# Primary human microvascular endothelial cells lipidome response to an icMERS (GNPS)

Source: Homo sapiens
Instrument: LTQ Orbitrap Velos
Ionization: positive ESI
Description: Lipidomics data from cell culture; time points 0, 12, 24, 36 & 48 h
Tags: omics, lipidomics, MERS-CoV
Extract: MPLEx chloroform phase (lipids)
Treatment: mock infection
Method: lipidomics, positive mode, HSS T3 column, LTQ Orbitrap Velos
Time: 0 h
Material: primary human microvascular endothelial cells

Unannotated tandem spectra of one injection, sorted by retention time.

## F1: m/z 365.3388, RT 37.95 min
95.1164 4
109.0979 8
113.1289 3
123.1184 9
125.1551 3
127.1083 2
137.1616 10
139.1439 2
151.1782 9
153.1397 3
155.1814 6
169.1549 11
179.1898 9
183.1370 12
193.1989 7
197.1713 13
207.1690 10
211.1587 16
221.1767 10
225.2003 18
235.2426 8
239.2026 17
249.2385 7
253.2604 21
263.2988 8
267.2512 20
277.3482 4
281.2394 27
291.2898 8
295.3052 17
307.3604 3
309.3596 16
319.3654 26
329.4051 13
347.3819 100
348.0824 6

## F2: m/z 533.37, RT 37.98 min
179.0566 2
196.2395 6
213.1133 4
249.1635 3
295.3411 3
318.9798 3
327.2618 3
339.3794 3
360.4378 2
361.3322 2
365.2775 3
377.2305 2
403.2372 2
417.4152 5
431.4527 3
433.3854 4
443.4218 3
445.5181 6
453.7348 2
457.2324 5
459.5574 7
461.3704 3
473.3813 89
474.3671 86
475.4946 24
477.2591 9
487.3662 9
488.4145 13
490.4753 4
491.5072 4
497.5502 7
498.4703 5
501.6979 4
503.4250 7
515.4088 100
516.4185 16

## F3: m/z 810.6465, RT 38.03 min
90.9551 2
95.0846 3
110.0202 4
120.9653 18
137.1038 2
176.0255 3
184.0725 77
196.0120 2
198.1385 2
207.9971 100
227.2040 3
231.2182 2
265.2501 3
284.1805 2
312.3238 13
338.3394 9
339.2879 7
361.1905 10
369.0017 2
417.2549 7
542.4261 2
559.4865 2
603.5320 28
616.4669 2
625.5138 24
679.6490 2

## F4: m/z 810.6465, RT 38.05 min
207.9824 2
338.3946 3
361.1674 2
417.2286 11
473.2861 100
499.3229 8
625.6035 17
723.4797 3

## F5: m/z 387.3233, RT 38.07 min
173.1154 9
201.1162 100
219.1342 9
269.3038 2
331.1734 9
352.4105 3
369.3672 11
370.3416 16

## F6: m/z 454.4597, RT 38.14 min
123.1670 2
207.1283 2
267.2327 2
329.2410 2
381.3816 2
391.3256 4
394.3987 7
398.3921 2
409.4831 4
419.4779 5
422.4810 7
436.4836 25
437.3994 100

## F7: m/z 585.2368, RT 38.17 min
211.1905 25
339.9755 13
529.4160 8
566.9346 9
568.1631 100
568.7854 3

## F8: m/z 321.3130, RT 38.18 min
93.0691 1
95.0849 8
97.0642 2
97.1005 10
99.0799 1
107.0852 1
109.1006 7
111.0799 2
111.1162 7
113.0956 1
121.1005 4
123.1163 5
125.0954 1
125.1319 3
135.1163 4
137.1319 3
139.1113 1
149.1318 4
151.1474 1
153.1268 1
163.1476 3
165.1630 1
177.1631 2
179.1785 1
191.1783 1
205.1944 1
207.2108 1
219.2100 1
221.2253 1
233.2260 1
237.2210 1
247.2415 1
251.2355 1
265.0613 2
303.3035 19
321.3136 100

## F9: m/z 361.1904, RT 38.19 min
249.0665 69
250.0698 37
305.1287 100
306.1322 85
361.1911 43

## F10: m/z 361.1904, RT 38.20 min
175.0886 4
249.1948 2
250.1802 2
305.1327 52
306.1587 100
344.3343 3

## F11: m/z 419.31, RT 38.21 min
95.0847 3
97.1002 2
109.1005 4
111.1162 3
121.1006 3
123.1162 4
149.0226 100
149.0593 5
181.0867 2
306.1321 5
307.1344 8
362.1946 17
363.1974 44

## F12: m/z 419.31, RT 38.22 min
71.0792 10
85.1041 24
113.1330 4
127.0769 76
141.1400 7
148.9972 31
167.1018 9
181.1071 4
261.1946 8
275.1713 100
279.1632 4
289.2221 9
293.0978 41
307.2932 3
361.3843 3
362.2472 10
363.2085 30
373.4216 3
401.3761 21
